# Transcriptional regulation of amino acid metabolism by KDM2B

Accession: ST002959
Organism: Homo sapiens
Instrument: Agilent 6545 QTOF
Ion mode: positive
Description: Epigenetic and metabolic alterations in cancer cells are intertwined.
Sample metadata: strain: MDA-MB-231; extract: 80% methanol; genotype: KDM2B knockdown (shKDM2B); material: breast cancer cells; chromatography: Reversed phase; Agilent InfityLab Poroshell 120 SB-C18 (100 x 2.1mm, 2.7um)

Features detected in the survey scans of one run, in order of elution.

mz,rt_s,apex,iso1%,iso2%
180.1015,608,1.9e5,-,-
334.2210,609,5.2e5,16,-
450.1684,609,4.3e5,24,-
306.1903,609,3.1e5,16,-
123.0553,609,2.8e5,-,-
290.1951,609,2.0e5,-,-
316.2114,609,1.8e5,-,-
139.0750,609,1.7e5,-,-
401.2607,610,4.2e5,34,-
262.1645,610,3.5e5,-,-
130.0497,612,8.6e5,-,-
184.9852,612,4.1e5,-,-
304.2110,612,3.2e5,19,-
325.1207,612,2.1e5,18,-
166.9845,612,2.7e5,-,-
374.2163,612,2.3e5,20,-
486.1357,612,2.2e5,21,-
402.2479,612,1.8e5,23,-
229.1907,614,2.1e5,-,-
139.1115,614,1.7e5,-,-
111.1170,615,1.5e6,-,-
143.1429,615,3.3e5,-,-
129.1273,615,2.7e5,-,-
340.2590,616,3.9e5,48,-
214.1907,616,2.9e5,-,-
425.7840,616,7.0e5,41,-
177.1383,616,2.4e5,-,-
334.1848,617,4.4e5,14,-
362.2160,617,4.2e5,24,-
126.1276,617,2.9e5,-,-
335.0096,618,2.7e5,-,-
940.4324,618,1.8e5,140,-
420.2582,621,3.2e5,25,-
392.2274,621,3.1e5,21,-
454.1096,621,2.4e5,24,-
111.0806,621,2.1e5,-,-
194.1172,622,4.9e5,-,-
423.2744,622,3.0e5,43,-
177.1480,623,3.9e5,-,-
185.1166,623,2.0e5,-,-
241.2032,625,4.0e5,33,-
131.0101,625,1.7e5,-,-
304.1746,625,2.1e5,-,-
258.1696,625,1.7e5,-,-
783.4059,626,6.3e5,130,-
264.1433,626,2.3e5,-,-
163.1326,627,2.6e5,-,-
394.2061,628,3.5e5,17,-
123.0553,629,2.8e5,-,-
167.0223,629,2.6e5,-,-
316.2113,630,2.0e5,22,-
285.2159,630,1.9e5,-,-
233.1643,630,1.8e5,-,-
179.0633,630,8.5e5,-,-
203.1209,630,2.7e5,-,-
117.1022,631,4.4e5,-,-
217.1364,631,3.7e5,25,-
136.0213,632,2.7e5,-,-
445.2870,632,2.0e5,65,-
771.4362,633,1.5e6,81,-
260.1849,635,3.2e5,-,-
353.0473,635,2.9e5,16,-
143.1064,635,2.0e5,-,-
185.1643,635,1.9e5,-,-
302.1956,635,3.2e5,14,-
304.2110,635,2.7e5,-,-
330.2267,635,2.0e5,-,-
139.0750,635,2.0e5,-,-
177.1480,637,2.6e5,-,-
242.1743,637,8.0e5,11,-
287.2322,637,4.4e5,-,-
420.3187,638,2.6e5,-,-
448.2892,639,4.3e5,47,-
197.1280,639,2.7e5,-,-
167.1063,639,2.3e5,-,-
494.2232,640,2.7e5,18,-
131.0101,641,1.8e5,-,-
160.0051,642,1.0e6,-,-
230.1745,642,3.2e5,-,-
261.2168,643,1.2e6,-,-
198.1485,643,1.0e6,-,-
183.1488,643,5.1e5,14,-
166.9845,643,2.9e5,-,-
467.2996,643,2.1e5,50,-
205.1329,643,1.8e5,-,-
322.1850,644,6.0e5,12,-
191.1536,644,3.6e5,-,-
277.1278,644,3.4e5,-,-
294.1537,644,2.3e5,-,-
350.2163,644,4.0e5,15,-
334.1849,644,2.2e5,-,-
285.2164,644,2.0e5,-,-
396.8005,645,3.8e5,61,-
235.1686,645,2.6e5,-,-
103.1313,646,5.0e5,-,-
737.8782,646,2.0e5,70,-
255.1694,647,3.5e5,18,-
666.8805,648,8.9e5,75,-
136.0616,649,2.1e5,-,-
147.1376,649,5.4e5,-,-
